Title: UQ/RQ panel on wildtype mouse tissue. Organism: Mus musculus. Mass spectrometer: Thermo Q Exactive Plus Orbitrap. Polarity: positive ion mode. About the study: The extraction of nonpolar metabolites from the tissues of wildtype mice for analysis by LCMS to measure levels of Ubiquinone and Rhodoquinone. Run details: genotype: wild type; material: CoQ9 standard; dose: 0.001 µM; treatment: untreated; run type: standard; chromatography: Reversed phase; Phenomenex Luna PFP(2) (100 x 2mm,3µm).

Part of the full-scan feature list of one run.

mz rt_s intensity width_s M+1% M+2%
612.6 527 8.5e4 1 - -
612.6 528 8.3e4 2 - -
685.4 531 9.7e4 6 - -
663.5 531 1.3e5 26 - -
612.6 531 7.7e4 2 - -
612.6 532 9.7e4 1 40 -
685.5 533 7.3e4 1 54 -
612.6 534 9.5e4 1 - -
612.6 535 8.7e4 3 - -
685.5 538 9.1e4 1 - -
612.6 538 8.4e4 2 46 -
685.4 543 8.1e4 2 - -
612.6 543 8.1e4 3 44 -
603.5 544 7.4e4 5 - -
664.5 545 7.9e4 2 - -
612.6 546 7.4e4 2 - -
612.6 549 7.9e4 1 44 -
612.6 551 1.0e5 2 41 -
663.5 552 1.2e5 1 5 -
612.6 552 9.1e4 1 40 -
603.5 553 7.6e4 9 40 -
685.4 553 1.1e5 8 43 -
895.7 558 1.7e5 277 - -
893.7 558 1.7e5 307 - -
919.7 558 1.2e5 304 - -
867.7 558 9.0e4 228 - -
869.7 558 7.4e4 38 63 -
921.7 558 1.2e5 234 52 -
612.6 558 8.9e4 5 - -
685.4 560 8.8e4 3 47 -
612.6 561 9.4e4 1 46 -
612.6 562 8.0e4 2 - -
685.4 564 7.6e4 1 - -
685.4 564 7.6e4 1 - -
685.4 565 8.9e4 7 - -
612.6 565 8.4e4 2 40 -
663.5 567 1.3e5 17 - -
612.6 568 8.5e4 2 - -
612.6 569 9.3e4 2 39 -
603.5 569 7.3e4 9 - -
685.4 572 7.5e4 2 - -
612.6 572 9.2e4 2 - -
685.5 575 7.1e4 1 - -
685.4 577 8.4e4 4 48 -
663.5 578 1.2e5 9 - -
917.7 578 7.9e4 313 - -
869.7 578 7.5e4 23 - -
612.6 578 8.3e4 1 47 21
612.6 578 8.6e4 1 - -
685.4 581 7.6e4 3 - -
612.6 581 8.4e4 2 44 -
603.5 581 7.4e4 3 34 -
685.5 581 7.1e4 1 - -
760.6 582 8.7e4 1 - -
893.7 582 7.1e4 2 - -
760.6 582 2.3e5 2 48 -
813.6 582 7.3e4 4 - -
786.6 584 4.8e5 3 - -
758.6 585 1.0e5 3 - -
812.6 585 1.5e5 8 - -
789.6 585 1.7e5 4 29 -
761.6 585 1.7e5 2 - -
814.6 585 1.0e5 9 - -
627.5 586 1.5e5 1 - -
786.6 586 6.5e5 6 49 -
760.6 586 4.2e5 15 - -
758.6 586 1.4e5 1 - -
810.6 586 1.3e5 10 - -
788.6 586 4.1e5 17 45 -
761.6 586 2.0e5 3 45 -
758.6 586 1.3e5 1 48 -
836.5 587 2.0e5 9 - -
758.6 587 1.3e5 1 - -
837.5 587 1.1e5 8 - -
627.5 588 2.3e5 3 46 -
887.6 589 1.1e5 14 - -
627.5 589 2.3e5 3 - -
761.6 591 1.1e5 1 - -
627.5 592 2.0e5 5 - -
761.6 592 1.2e5 2 - -
761.6 594 1.1e5 2 - -
786.6 595 3.5e5 2 - -
761.6 595 1.1e5 1 - -
789.6 595 1.1e5 93 - -
758.6 595 8.2e4 3 - -
761.6 596 1.1e5 1 - -
786.6 596 3.7e5 1 - -
758.6 598 7.8e4 1 - -
761.6 599 9.8e4 2 - -
627.5 599 1.5e5 1 - -
887.6 599 7.5e4 10 - -
909.5 600 8.8e4 2 - -
909.5 601 1.0e5 2 - -
627.5 602 1.2e5 1 - -
904.6 603 7.9e4 5 - -
761.6 605 9.1e4 1 - -
627.5 605 1.5e5 3 - -
627.5 606 1.6e5 2 - -
761.6 607 1.1e5 3 - -
627.5 607 1.6e5 1 - -
